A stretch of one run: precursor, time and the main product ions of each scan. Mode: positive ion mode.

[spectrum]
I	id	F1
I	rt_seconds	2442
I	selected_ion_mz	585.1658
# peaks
199.1912 , 9
207.8355 , 10
221.1779 , 14
229.8400 , 21
251.7848 , 20
273.8742 , 14
295.9261 , 9
333.8113 , 9
341.3590 , 9
355.9953 , 32
377.8943 , 16
385.2889 , 13
400.0139 , 15
450.3100 , 25
459.0406 , 100
540.9373 , 11
563.4141 , 17
564.6011 , 8

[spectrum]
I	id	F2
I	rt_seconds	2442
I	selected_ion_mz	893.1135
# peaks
249.1366 , 27
291.0505 , 5
305.1415 , 8
323.1996 , 8
341.1763 , 22
553.6864 , 13
581.4598 , 5
599.4357 , 8
617.3438 , 6
619.4992 , 18
645.7344 , 3
707.5663 , 7
857.6078 , 3
861.6407 , 38
862.5903 , 4
873.7421 , 9
875.6245 , 100
876.5984 , 11

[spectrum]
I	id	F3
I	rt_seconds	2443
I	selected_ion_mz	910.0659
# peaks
341.2057 , 94
363.0582 , 25
607.7059 , 14
614.8886 , 24
616.7355 , 12
617.3840 , 63
619.3586 , 9
635.9548 , 7
637.2421 , 100
842.1830 , 7
876.7102 , 7
888.8286 , 7
889.7390 , 17
890.7981 , 30
891.6476 , 39
892.5848 , 9
893.6080 , 15
907.7127 , 29

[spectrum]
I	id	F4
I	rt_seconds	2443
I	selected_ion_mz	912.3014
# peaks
249.1275 , 3
323.0893 , 5
341.1245 , 87
342.1649 , 2
363.0934 , 32
614.2100 , 4
615.0314 , 36
616.4454 , 15
617.1944 , 29
618.3781 , 13
619.2759 , 24
637.4340 , 46
639.3439 , 100
881.4837 , 3
892.8959 , 19
893.5417 , 28
894.5313 , 4
909.7888 , 3

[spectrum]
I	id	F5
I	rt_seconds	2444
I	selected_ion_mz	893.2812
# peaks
249.0952 , 30
305.1185 , 12
309.1387 , 4
323.2139 , 12
341.2189 , 27
553.6407 , 16
599.3090 , 14
617.3653 , 9
619.4623 , 23
645.7353 , 5
707.6430 , 6
859.7556 , 3
861.0848 , 6
861.7100 , 37
862.7114 , 5
873.6548 , 9
875.5571 , 100
876.7024 , 13

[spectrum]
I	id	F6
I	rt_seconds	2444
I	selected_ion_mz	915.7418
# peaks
209.1907 , 2
271.0533 , 6
363.0436 , 100
364.2662 , 6
637.4240 , 81
638.4326 , 20
639.4725 , 78
640.4112 , 17
641.3890 , 66
642.3538 , 15
643.4070 , 6
649.6563 , 4
667.6658 , 3
883.6389 , 4
896.5766 , 2
897.6566 , 8
898.7169 , 2

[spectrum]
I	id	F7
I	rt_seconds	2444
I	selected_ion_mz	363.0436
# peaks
177.1069 , 5
209.1120 , 100
209.9188 , 2
251.2312 , 10
271.0419 , 94
272.1462 , 4
289.1673 , 4
290.1467 , 4
331.1057 , 28
345.1696 , 47

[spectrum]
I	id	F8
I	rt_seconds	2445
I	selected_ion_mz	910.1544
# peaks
249.1784 , 10
323.2744 , 7
341.1156 , 98
363.1848 , 51
607.6743 , 13
608.8320 , 6
614.6447 , 25
615.3571 , 11
617.0009 , 48
619.0677 , 23
635.7518 , 7
637.2898 , 100
875.7271 , 7
890.8096 , 24
891.6816 , 27
892.8442 , 17
893.7211 , 24
907.7889 , 29

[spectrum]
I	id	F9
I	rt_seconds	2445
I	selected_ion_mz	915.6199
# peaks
209.1714 , 2
271.0232 , 4
363.1140 , 100
364.2087 , 6
637.3800 , 86
638.3561 , 20
639.4077 , 83
640.5560 , 23
641.4836 , 67
642.4155 , 14
649.7999 , 6
667.6835 , 3
883.6876 , 5
897.5851 , 7
898.6651 , 3

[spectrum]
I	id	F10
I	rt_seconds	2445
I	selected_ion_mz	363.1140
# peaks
177.1196 , 5
191.0853 , 5
209.0449 , 83
210.2092 , 3
251.0444 , 14
271.0856 , 100
271.9983 , 4
289.1150 , 8
331.0461 , 31
345.1468 , 39

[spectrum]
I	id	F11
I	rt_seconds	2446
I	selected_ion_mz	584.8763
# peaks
133.1731 , 12
177.1205 , 12
199.2403 , 6
221.2181 , 17
229.7891 , 11
243.2367 , 11
251.8477 , 13
265.2366 , 8
295.8564 , 7
333.8514 , 12
341.2773 , 8
355.9816 , 22
377.9872 , 18
450.4376 , 27
459.0937 , 100
541.0196 , 11
563.2176 , 11
564.4329 , 9

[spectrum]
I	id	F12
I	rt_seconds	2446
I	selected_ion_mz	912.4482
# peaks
249.1879 , 2
271.0232 , 2
323.1867 , 3
341.0605 , 67
363.2063 , 34
614.2457 , 2
615.0393 , 29
616.1505 , 8
617.0300 , 27
618.1977 , 7
619.1689 , 24
637.4370 , 50
639.3255 , 100
891.6287 , 3
893.0698 , 18
893.7285 , 11
909.8476 , 4
910.8565 , 2

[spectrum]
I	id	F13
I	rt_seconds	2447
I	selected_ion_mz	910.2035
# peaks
323.0966 , 11
341.1712 , 100
363.1367 , 35
607.7740 , 13
608.7239 , 8
614.2128 , 7
615.1357 , 31
617.1592 , 49
618.8248 , 15
619.5485 , 11
635.6962 , 6
637.4055 , 82
889.6115 , 10
890.6996 , 17
891.4733 , 24
892.4185 , 9
893.5191 , 19
907.8726 , 16

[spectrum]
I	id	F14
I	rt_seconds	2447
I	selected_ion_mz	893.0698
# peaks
249.0537 , 27
305.1856 , 12
323.1339 , 10
341.1347 , 29
553.6149 , 17
599.4282 , 13
617.3973 , 10
618.6890 , 5
619.4180 , 13
643.7869 , 5
645.8188 , 5
705.6303 , 7
707.7290 , 5
857.7717 , 4
861.5567 , 46
873.4710 , 16
875.5964 , 100
876.6824 , 6

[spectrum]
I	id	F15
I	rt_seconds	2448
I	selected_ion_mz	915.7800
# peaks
271.1544 , 4
363.1017 , 100
364.1500 , 7
637.3398 , 80
638.3649 , 22
639.4575 , 81
640.6115 , 24
641.4415 , 58
642.4134 , 12
643.4987 , 3
649.8054 , 4
667.7412 , 3
883.5110 , 3
897.5840 , 8
898.7944 , 3

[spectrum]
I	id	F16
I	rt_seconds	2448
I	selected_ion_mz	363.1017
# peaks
177.1243 , 7
191.1036 , 3
209.0567 , 89
251.0552 , 15
271.1405 , 100
289.0356 , 7
331.1933 , 45
345.0275 , 42

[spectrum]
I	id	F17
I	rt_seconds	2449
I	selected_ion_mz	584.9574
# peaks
221.2109 , 19
229.8129 , 11
243.2012 , 5
251.7742 , 13
265.0897 , 6
295.7283 , 7
333.6614 , 11
341.1572 , 8
355.8242 , 14
377.9393 , 12
385.3217 , 12
400.0262 , 8
421.8294 , 5
450.5267 , 31
459.0089 , 100
459.9446 , 5
541.1614 , 11
562.7934 , 10

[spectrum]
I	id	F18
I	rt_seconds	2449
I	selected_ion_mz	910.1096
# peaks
323.0645 , 7
341.0798 , 100
363.1565 , 66
607.6666 , 15
615.0638 , 47
616.1398 , 8
617.2540 , 56
618.5101 , 13
619.4509 , 20
636.8657 , 16
637.5604 , 91
872.9680 , 6
889.9726 , 10
890.9993 , 31
891.6817 , 27
892.7154 , 20
893.5779 , 12
907.5991 , 19

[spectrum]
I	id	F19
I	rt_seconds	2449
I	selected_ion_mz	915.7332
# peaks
209.0317 , 2
271.1414 , 4
363.0382 , 100
364.0738 , 6
637.2903 , 75
638.3939 , 20
639.4058 , 86
640.5090 , 20
641.4144 , 57
642.3925 , 14
643.4499 , 3
649.8192 , 4
650.8432 , 2
667.8091 , 2
883.5831 , 4
897.5364 , 9
898.7372 , 4

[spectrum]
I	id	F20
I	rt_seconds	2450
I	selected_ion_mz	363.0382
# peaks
177.1976 , 3
191.1301 , 4
209.1253 , 77
210.1727 , 2
210.8847 , 4
251.2184 , 10
253.1021 , 4
271.0865 , 100
272.1689 , 5
289.0739 , 6
331.0661 , 18
345.1231 , 27

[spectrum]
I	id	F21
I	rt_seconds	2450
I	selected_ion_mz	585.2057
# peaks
133.1177 , 9
177.1231 , 11
199.2185 , 6
221.2498 , 16
243.0933 , 7
265.2348 , 6
295.7734 , 10
309.2470 , 6
333.8212 , 8
341.3530 , 10
355.6701 , 17
385.3598 , 13
450.4499 , 28
459.0027 , 100
459.9439 , 6
541.2242 , 10
563.0320 , 12
564.4029 , 8

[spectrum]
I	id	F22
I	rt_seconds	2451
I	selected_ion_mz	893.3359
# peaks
249.1158 , 39
291.0585 , 7
305.0609 , 13
323.1084 , 17
341.1512 , 51
553.6384 , 29
599.3908 , 12
617.4107 , 15
619.4130 , 31
643.5446 , 6
707.7847 , 6
859.7884 , 8
860.9800 , 8
861.6179 , 37
873.8061 , 17
874.8911 , 16
875.5912 , 100
876.7570 , 20

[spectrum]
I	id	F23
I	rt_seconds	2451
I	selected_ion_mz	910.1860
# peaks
323.0838 , 6
341.0754 , 88
363.1959 , 37
607.6526 , 5
614.3090 , 5
615.0356 , 31
615.7249 , 7
617.1000 , 54
619.4990 , 9
635.4626 , 4
637.3798 , 100
873.7073 , 5
889.5354 , 6
890.5325 , 6
891.2628 , 50
892.5676 , 11
893.6830 , 11
907.8946 , 17

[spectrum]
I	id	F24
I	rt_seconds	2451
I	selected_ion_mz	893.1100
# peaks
231.1284 , 8
249.0589 , 35
305.1543 , 15
323.1443 , 17
341.1028 , 46
553.5696 , 23
599.4426 , 14
617.3781 , 12
618.7921 , 7
619.5120 , 17
705.7016 , 6
707.8118 , 6
859.4872 , 11
861.6733 , 46
873.6854 , 26
874.9907 , 30
875.6893 , 100
876.7263 , 13

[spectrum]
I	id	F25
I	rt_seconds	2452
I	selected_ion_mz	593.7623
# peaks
177.1790 , 3
221.1868 , 3
229.7441 , 3
273.8213 , 4
295.8627 , 3
355.9947 , 5
377.7674 , 4
399.9276 , 7
444.1188 , 3
450.6624 , 3
459.0932 , 23
460.0133 , 3
541.0751 , 5
563.3610 , 3
576.6257 , 3
584.1644 , 31
584.9800 , 100
585.7202 , 61

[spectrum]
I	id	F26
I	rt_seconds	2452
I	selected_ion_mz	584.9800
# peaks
133.0148 , 10
177.1951 , 12
229.8169 , 21
243.1187 , 8
251.7631 , 20
265.2423 , 6
273.7876 , 13
333.9395 , 13
341.3318 , 9
355.9941 , 28
377.8946 , 15
385.3888 , 11
400.0017 , 12
450.3263 , 25
451.0188 , 9
459.0235 , 100
541.1032 , 7
563.1533 , 15

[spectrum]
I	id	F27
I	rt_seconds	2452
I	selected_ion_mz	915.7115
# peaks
209.0513 , 2
271.0213 , 5
363.0436 , 100
364.0771 , 7
637.4442 , 94
638.5433 , 29
639.4871 , 87
640.4239 , 21
641.3641 , 57
642.4011 , 14
649.8362 , 3
667.6590 , 3
883.5895 , 4
896.9279 , 3
897.7047 , 9
898.6694 , 3

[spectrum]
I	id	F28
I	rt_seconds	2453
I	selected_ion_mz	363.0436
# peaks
177.0856 , 12
209.1458 , 92
210.2215 , 7
251.0006 , 9
271.0720 , 100
289.1462 , 5
331.1184 , 22
345.1609 , 34

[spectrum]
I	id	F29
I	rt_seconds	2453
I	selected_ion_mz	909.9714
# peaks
270.9886 , 6
341.0523 , 58
363.1163 , 41
607.6057 , 7
608.8076 , 4
614.9338 , 46
616.5925 , 17
617.4764 , 49
619.4214 , 7
636.8754 , 10
637.5082 , 100
889.8032 , 5
890.5337 , 20
891.2955 , 49
892.2659 , 15
893.4263 , 6
907.1100 , 5
907.8686 , 10

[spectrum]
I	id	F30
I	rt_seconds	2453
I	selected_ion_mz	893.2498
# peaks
249.1330 , 39
305.0490 , 20
309.2024 , 7
323.1279 , 21
341.1669 , 62
553.7203 , 36
599.3941 , 16
617.3775 , 27
619.4755 , 34
643.7360 , 8
645.6206 , 8
859.6289 , 8
860.9073 , 9
861.6929 , 47
873.7378 , 32
874.8893 , 30
875.7342 , 100
876.6328 , 16

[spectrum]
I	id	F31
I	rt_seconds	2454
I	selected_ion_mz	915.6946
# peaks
271.1748 , 5
363.0880 , 100
364.1539 , 7
621.3565 , 2
637.4350 , 89
638.4305 , 22
639.3984 , 95
640.3681 , 25
641.4129 , 56
642.4645 , 12
649.7236 , 5
667.7962 , 3
883.5461 , 5
884.6709 , 2
895.6467 , 2
896.8109 , 2
897.7221 , 11
898.6002 , 4

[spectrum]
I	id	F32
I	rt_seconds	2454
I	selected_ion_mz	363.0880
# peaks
177.1314 , 9
195.0513 , 4
209.1232 , 98
209.9699 , 3
250.8480 , 13
271.0847 , 100
331.0876 , 15
332.2027 , 2
345.0937 , 27

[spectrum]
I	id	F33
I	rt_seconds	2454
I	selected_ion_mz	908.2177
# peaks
341.1890 , 54
607.7526 , 55
615.1255 , 32
617.4085 , 14
625.5550 , 14
629.5850 , 14
635.7451 , 21
811.6528 , 12
871.5926 , 12
873.7277 , 32
877.7794 , 14
887.7395 , 62
888.8459 , 100
889.7724 , 23
890.7153 , 31
891.7090 , 19
897.0700 , 19
905.8588 , 85

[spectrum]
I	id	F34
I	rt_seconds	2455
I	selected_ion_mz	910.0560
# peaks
270.9834 , 4
323.1830 , 4
341.1982 , 82
342.2813 , 6
363.0726 , 61
607.7144 , 5
614.0517 , 10
615.1641 , 33
617.1882 , 62
618.3942 , 4
619.3365 , 4
637.3777 , 100
663.6451 , 5
890.8956 , 29
891.6672 , 25
892.6725 , 13
893.5469 , 10
907.7109 , 10

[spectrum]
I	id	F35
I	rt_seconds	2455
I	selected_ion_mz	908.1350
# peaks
341.0506 , 72
606.7217 , 12
607.7552 , 25
615.2935 , 18
631.5035 , 16
633.2112 , 14
663.7233 , 14
724.6636 , 14
814.9644 , 15
861.5699 , 13
873.6804 , 19
880.5654 , 17
882.2878 , 18
887.7322 , 100
888.7363 , 59
889.7629 , 47
891.6705 , 14
905.7929 , 50

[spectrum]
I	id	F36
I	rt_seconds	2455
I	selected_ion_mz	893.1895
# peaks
249.0318 , 54
305.1064 , 21
323.1641 , 27
341.1179 , 65
553.6863 , 36
599.5261 , 20
617.4997 , 31
618.4559 , 11
619.4244 , 32
643.6685 , 13
645.7084 , 12
705.7597 , 12
859.6448 , 12
860.9252 , 14
861.6895 , 51
873.6461 , 56
874.7478 , 28
875.7278 , 100

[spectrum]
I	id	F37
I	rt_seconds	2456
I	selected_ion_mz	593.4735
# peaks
273.8608 , 4
317.8613 , 3
355.9784 , 4
378.0736 , 3
385.3327 , 2
400.0168 , 4
450.6724 , 2
459.1253 , 21
541.2394 , 3
576.6180 , 3
584.1642 , 33
585.2182 , 100

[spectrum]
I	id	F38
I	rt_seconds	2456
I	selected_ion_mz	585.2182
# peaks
177.1523 , 9
251.7825 , 20
273.7560 , 12
317.7805 , 5
341.3788 , 9
354.7140 , 4
355.8728 , 17
377.0802 , 4
378.1585 , 14
385.4642 , 10
399.7552 , 6
450.4841 , 27
459.0179 , 100
460.1025 , 5
540.3952 , 8
541.0842 , 8
562.9165 , 10
563.7820 , 5

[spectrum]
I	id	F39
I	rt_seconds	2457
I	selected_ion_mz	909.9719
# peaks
323.0092 , 6
341.1234 , 90
342.2032 , 5
363.1236 , 41
607.7441 , 8
614.2741 , 7
615.0276 , 35
616.1629 , 7
617.2737 , 60
618.5329 , 9
637.3658 , 100
878.0020 , 4
889.7010 , 12
890.8372 , 17
891.4944 , 42
892.6675 , 13
893.7971 , 6
907.6768 , 13

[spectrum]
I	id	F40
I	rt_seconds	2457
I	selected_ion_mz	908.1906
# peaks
341.2761 , 70
605.4700 , 16
606.5627 , 21
607.6959 , 14
608.7950 , 11
614.6499 , 13
615.2953 , 38
617.2911 , 11
838.8151 , 12
871.5001 , 14
873.6583 , 25
887.8369 , 100
888.8848 , 22
889.6362 , 34
890.7402 , 33
891.6758 , 34
893.7990 , 12
905.7363 , 81

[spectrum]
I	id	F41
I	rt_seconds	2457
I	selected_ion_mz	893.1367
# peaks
231.0261 , 13
248.9853 , 56
305.1812 , 29
323.2222 , 23
341.1288 , 86
553.2392 , 11
553.8558 , 24
599.3533 , 15
617.3493 , 40
618.4341 , 16
619.5215 , 35
643.5627 , 12
705.9127 , 18
859.5494 , 21
861.6738 , 38
873.6074 , 63
874.8959 , 57
875.7524 , 100

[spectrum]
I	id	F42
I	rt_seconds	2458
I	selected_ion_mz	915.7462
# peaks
209.1445 , 3
271.0474 , 5
363.0673 , 97
364.1008 , 7
637.3882 , 98
638.4705 , 25
639.4868 , 100
640.4258 , 27
641.3853 , 50
642.3819 , 9
643.3997 , 2
649.7493 , 3
667.7867 , 4
883.6890 , 7
884.6927 , 3
895.5446 , 3
897.6951 , 11
898.7582 , 5

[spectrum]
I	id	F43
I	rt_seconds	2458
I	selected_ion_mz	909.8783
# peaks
323.1252 , 6
341.1423 , 100
342.1534 , 4
363.1829 , 30
607.8483 , 4
614.4583 , 10
615.0597 , 37
616.3611 , 16
617.3583 , 45
618.4414 , 8
637.5068 , 59
890.1767 , 8
891.1461 , 36
891.8384 , 14
892.6582 , 6
899.8517 , 3
907.9041 , 9
909.8726 , 5

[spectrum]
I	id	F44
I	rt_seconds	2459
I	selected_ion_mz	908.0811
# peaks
341.1201 , 83
607.6748 , 29
615.0195 , 77
617.2582 , 20
633.5994 , 16
635.6622 , 19
663.8094 , 15
847.9319 , 22
871.6663 , 11
873.6318 , 29
879.7204 , 14
887.8380 , 100
888.7244 , 49
889.7112 , 21
890.7388 , 31
891.5998 , 13
905.8394 , 71
906.4988 , 17

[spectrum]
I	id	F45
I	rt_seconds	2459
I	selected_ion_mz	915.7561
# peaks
271.1027 , 5
363.1398 , 100
364.1490 , 6
621.4065 , 2
637.4357 , 92
638.6332 , 36
639.4149 , 87
640.4175 , 30
641.4012 , 42
642.5145 , 10
649.7663 , 2
667.6411 , 5
883.7251 , 6
884.7337 , 2
895.6746 , 2
896.9373 , 2
897.6414 , 13
898.6602 , 5

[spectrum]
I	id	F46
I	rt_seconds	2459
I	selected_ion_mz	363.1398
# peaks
177.0107 , 3
209.0416 , 97
210.1576 , 4
251.2322 , 9
271.1196 , 100
272.0289 , 3
289.3022 , 3
331.0658 , 20
345.0995 , 31
346.2213 , 11
363.1397 , 4

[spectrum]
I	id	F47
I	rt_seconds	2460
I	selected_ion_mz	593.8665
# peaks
229.8085 , 2
273.7679 , 4
295.7630 , 3
356.0085 , 4
399.7743 , 2
450.5124 , 3
458.8855 , 12
541.2238 , 2
576.7961 , 2
584.1434 , 55
585.1772 , 100
586.2256 , 9

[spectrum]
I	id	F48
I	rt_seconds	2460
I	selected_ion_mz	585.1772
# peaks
133.1204 , 10
177.1437 , 11
207.8653 , 7
221.2607 , 15
243.2208 , 6
251.7304 , 16
265.1470 , 7
273.7291 , 11
295.8411 , 8
333.8045 , 7
354.8777 , 8
356.0498 , 9
377.7831 , 7
399.9168 , 7
459.0117 , 100
459.9709 , 6
541.0333 , 10
563.3286 , 6

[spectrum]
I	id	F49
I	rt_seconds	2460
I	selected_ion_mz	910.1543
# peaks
271.1501 , 2
305.0226 , 2
323.1390 , 5
341.1052 , 74
342.1963 , 4
363.1735 , 51
607.7728 , 5
613.9690 , 2
615.0826 , 43
616.2350 , 11
617.2730 , 44
618.2350 , 10
637.3857 , 100
874.0012 , 3
889.7617 , 5
891.2707 , 50
892.5313 , 12
907.7835 , 7

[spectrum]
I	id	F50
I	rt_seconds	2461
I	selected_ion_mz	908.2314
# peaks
323.2000 , 9
341.1297 , 100
606.6390 , 9
607.6727 , 14
614.6830 , 27
615.3399 , 17
617.3967 , 27
635.6486 , 8
861.7447 , 9
872.8535 , 8
873.8160 , 14
878.3433 , 9
887.7082 , 48
888.8183 , 47
889.7092 , 28
890.9255 , 19
891.7314 , 15
905.7978 , 35

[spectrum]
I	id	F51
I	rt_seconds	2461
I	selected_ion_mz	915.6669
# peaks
270.9799 , 5
363.0817 , 98
364.1215 , 7
621.3696 , 2
637.4366 , 99
638.5754 , 34
639.4553 , 100
640.4248 , 24
641.3775 , 42
642.4251 , 9
649.7518 , 3
667.7188 , 4
881.5679 , 2
883.6348 , 5
895.5654 , 3
896.7476 , 2
897.7231 , 17
898.6946 , 5

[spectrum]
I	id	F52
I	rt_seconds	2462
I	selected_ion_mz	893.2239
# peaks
231.0272 , 14
249.0704 , 72
305.1597 , 38
323.1264 , 33
341.1720 , 89
553.8033 , 33
617.4654 , 94
618.5643 , 32
619.5085 , 35
643.6574 , 27
705.6343 , 17
859.3798 , 15
860.4863 , 20
861.5679 , 41
873.5744 , 77
874.6577 , 53
875.6341 , 100
891.1646 , 15

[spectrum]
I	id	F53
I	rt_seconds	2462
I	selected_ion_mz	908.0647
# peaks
249.1399 , 6
341.1409 , 100
406.4240 , 6
523.4850 , 7
605.7338 , 15
606.6770 , 9
607.6942 , 19
614.9255 , 73
617.3986 , 13
635.7409 , 13
873.8189 , 8
887.6665 , 46
888.9722 , 45
889.8140 , 6
890.7034 , 20
891.6226 , 21
905.9502 , 30
908.0699 , 11

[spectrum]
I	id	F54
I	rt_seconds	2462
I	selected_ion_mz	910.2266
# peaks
249.1686 , 4
271.0584 , 3
305.1517 , 3
323.0492 , 5
341.0184 , 80
342.0984 , 6
363.1202 , 47
615.0295 , 44
616.3516 , 15
617.4135 , 36
618.4659 , 12
637.3698 , 100
889.7883 , 3
890.4803 , 3
891.2684 , 45
892.3220 , 8
907.8182 , 6

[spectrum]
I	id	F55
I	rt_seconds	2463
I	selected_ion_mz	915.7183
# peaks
271.0315 , 4
363.0521 , 92
364.1431 , 7
637.3709 , 95
638.5668 , 31
639.4623 , 100
640.4217 , 26
641.3600 , 38
642.3674 , 8
665.6465 , 2
667.7127 , 5
881.4988 , 3
883.6323 , 7
884.7787 , 2
895.4916 , 3
896.5168 , 2
897.6212 , 15
898.7205 , 6

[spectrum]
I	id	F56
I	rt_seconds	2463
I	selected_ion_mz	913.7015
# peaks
271.0219 , 4
341.1135 , 5
363.1020 , 71
364.1573 , 4
619.2798 , 3
621.4703 , 2
637.4498 , 100
638.3942 , 22
639.3830 , 90
640.3923 , 21
641.5037 , 5
647.6555 , 4
665.6180 , 2
881.6208 , 3
895.6583 , 5

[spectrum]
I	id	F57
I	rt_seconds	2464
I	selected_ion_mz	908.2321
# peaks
249.1089 , 6
323.1278 , 8
341.1196 , 100
342.2243 , 7
607.6736 , 7
615.1945 , 37
616.3094 , 6
617.4127 , 39
663.8901 , 6
873.7119 , 8
874.7609 , 7
887.7668 , 29
888.8115 , 35
889.6850 , 10
890.6348 , 9
891.6793 , 17
905.7641 , 25
906.6749 , 9

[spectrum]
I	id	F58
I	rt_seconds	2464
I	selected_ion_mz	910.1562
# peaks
249.0445 , 2
271.1752 , 2
323.1751 , 6
341.1432 , 94
342.2195 , 6
363.0720 , 53
614.3379 , 8
615.0756 , 47
616.1576 , 13
617.2272 , 47
618.3326 , 10
637.3523 , 100
890.1821 , 3
891.2825 , 48
892.6699 , 8
907.7485 , 3

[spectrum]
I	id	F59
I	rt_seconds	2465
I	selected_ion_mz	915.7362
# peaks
271.0401 , 4
363.0752 , 96
364.1153 , 7
621.3362 , 3
637.3979 , 100
638.6064 , 41
639.4129 , 94
640.4267 , 30
641.3792 , 37
642.4428 , 7
665.5917 , 3
667.6837 , 4
881.4929 , 3
883.7332 , 6
895.5112 , 4
896.8541 , 3
897.6721 , 19
898.6937 , 6

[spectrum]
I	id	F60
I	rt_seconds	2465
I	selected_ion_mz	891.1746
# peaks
248.9703 , 25
305.1745 , 14
323.1519 , 16
341.0301 , 46
551.4455 , 9
616.7819 , 8
617.4662 , 48
643.6858 , 13
705.5833 , 18
855.7399 , 9
859.5283 , 36
860.5643 , 7
870.5310 , 7
871.6287 , 13
872.6057 , 8
873.6424 , 100
874.6574 , 21
888.6971 , 16

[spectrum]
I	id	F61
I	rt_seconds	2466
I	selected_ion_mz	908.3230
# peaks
248.8793 , 5
323.2454 , 6
341.1447 , 100
607.5892 , 10
614.3611 , 12
615.0517 , 51
616.1354 , 12
617.2400 , 36
631.7298 , 5
680.8590 , 5
849.1506 , 7
873.7886 , 7
887.6628 , 18
888.7701 , 29
889.6218 , 10
890.6409 , 13
891.6194 , 15
905.8596 , 20

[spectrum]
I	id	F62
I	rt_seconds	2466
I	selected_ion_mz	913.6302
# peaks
271.1516 , 3
341.1541 , 3
363.0556 , 66
364.1365 , 4
637.3835 , 100
638.4168 , 22
639.4661 , 76
640.4420 , 17
647.8758 , 3
881.5342 , 4
895.7061 , 3

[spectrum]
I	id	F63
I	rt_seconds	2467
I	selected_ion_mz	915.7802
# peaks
208.9811 , 2
271.1285 , 4
363.0250 , 84
364.1502 , 6
637.3884 , 87
638.4122 , 27
639.4739 , 100
640.4289 , 26
641.3758 , 30
642.4218 , 6
647.8185 , 3
665.7952 , 3
667.7234 , 5
883.6033 , 5
895.5481 , 4
896.7383 , 4
897.6371 , 16
898.7344 , 6

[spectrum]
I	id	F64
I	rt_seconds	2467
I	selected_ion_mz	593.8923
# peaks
273.9146 , 4
377.0963 , 2
400.0732 , 3
459.0434 , 16
460.0404 , 3
541.2477 , 2
584.2123 , 100
585.1774 , 68
586.1678 , 6

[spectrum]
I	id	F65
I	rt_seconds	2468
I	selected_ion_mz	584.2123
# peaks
133.1364 , 10
177.1916 , 12
221.1453 , 16
243.2193 , 7
265.1750 , 9
273.6973 , 18
309.3090 , 7
354.8905 , 10
355.8995 , 8
376.8835 , 9
383.1503 , 7
398.8855 , 6
437.1915 , 7
450.4791 , 40
458.8294 , 100
540.2009 , 10
562.1075 , 13
564.3952 , 8

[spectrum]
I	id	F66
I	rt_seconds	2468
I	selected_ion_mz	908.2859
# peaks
249.1998 , 3
323.0827 , 6
341.0823 , 100
342.2701 , 3
607.7202 , 6
614.4196 , 7
615.0766 , 45
616.1424 , 11
617.3793 , 27
634.9805 , 3
635.7666 , 4
848.6868 , 3
887.5936 , 13
888.5586 , 15
889.3721 , 28
890.5992 , 9
891.8037 , 7
905.7407 , 14

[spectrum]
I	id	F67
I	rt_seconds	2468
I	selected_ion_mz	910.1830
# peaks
271.1096 , 2
323.0784 , 3
341.1094 , 68
342.2039 , 3
363.0598 , 54
614.9558 , 40
616.2480 , 12
617.2694 , 29
618.4301 , 5
637.3748 , 100
889.5003 , 2
890.4859 , 4
891.3220 , 33
892.6038 , 5
893.6832 , 2
907.6559 , 3

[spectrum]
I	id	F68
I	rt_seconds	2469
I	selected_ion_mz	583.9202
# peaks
133.1439 , 13
177.1054 , 15
199.2449 , 14
207.7567 , 10
221.2275 , 29
229.7838 , 23
265.2359 , 9
273.8018 , 15
339.3523 , 9
354.6866 , 11
376.8607 , 15
383.2650 , 8
450.4697 , 52
458.8345 , 100
459.4944 , 40
540.0027 , 16
561.8944 , 15
562.7999 , 9

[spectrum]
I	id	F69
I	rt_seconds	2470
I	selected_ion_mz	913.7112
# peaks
209.1596 , 2
271.0850 , 3
363.0754 , 66
364.0892 , 5
637.3697 , 100
638.3449 , 27
639.4333 , 64
640.4144 , 14
641.4011 , 3
881.7275 , 3
895.6037 , 4

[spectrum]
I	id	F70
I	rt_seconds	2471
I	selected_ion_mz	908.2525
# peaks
249.1269 , 4
323.2328 , 7
341.1498 , 100
342.0963 , 5
607.6779 , 4
614.0797 , 5
615.1072 , 72
616.3330 , 10
617.4282 , 10
635.6750 , 4
873.6736 , 5
887.7276 , 14
888.9578 , 31
890.0331 , 6
890.8140 , 7
891.6804 , 3
894.1215 , 3
905.8702 , 12

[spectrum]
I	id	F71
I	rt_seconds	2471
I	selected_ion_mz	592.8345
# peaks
251.7698 , 3
273.8115 , 3
295.7466 , 3
354.9039 , 3
377.1582 , 3
378.0474 , 2
398.9733 , 4
399.8495 , 2
450.3015 , 2
459.0413 , 29
459.8691 , 2
540.1701 , 3
541.1172 , 3
562.7734 , 3
575.6295 , 4
576.6037 , 2
584.1625 , 100
585.1060 , 33

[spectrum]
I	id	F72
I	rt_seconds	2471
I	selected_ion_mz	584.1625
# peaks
133.0656 , 7
177.1631 , 6
199.1463 , 6
221.2619 , 14
229.7688 , 16
243.0887 , 6
251.7743 , 16
265.2862 , 8
339.2436 , 4
353.1764 , 4
354.7612 , 7
376.9608 , 9
383.3868 , 6
450.4879 , 27
459.0152 , 100
540.0925 , 5
562.1755 , 5
564.5266 , 5

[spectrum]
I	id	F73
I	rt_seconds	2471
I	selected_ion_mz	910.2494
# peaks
323.1504 , 2
341.1308 , 45
342.1064 , 3
363.1407 , 54
614.4323 , 6
615.1242 , 21
616.2812 , 6
617.2045 , 22
618.3784 , 3
637.3546 , 100
889.9744 , 3
891.2871 , 21
892.7329 , 3

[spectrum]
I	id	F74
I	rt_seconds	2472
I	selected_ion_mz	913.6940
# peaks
271.0500 , 3
363.1531 , 70
364.1821 , 4
637.3785 , 100
638.4161 , 25
639.3940 , 56
640.4092 , 12
881.6481 , 2
895.6075 , 5

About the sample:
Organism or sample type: Halalkaliarchaeum desulfuricum
Acquired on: LTQ XL
Study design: Intact polar lipids of halo(alkali)philic archaea from hypersaline lakes were profiled, one run per strain. The design is a survey of lipid composition across species, with no experimental treatment.
Setting: hypersaline lake isolate
Material: archaeal biomass lipid extract
Dataset: Lipidome of archaea From Hypersaline Lakes2
Tags: amylolytic natronoarchaea, sulfur-respiring haloarchaea, hypersaline lakes, lipids, archaea
Accession: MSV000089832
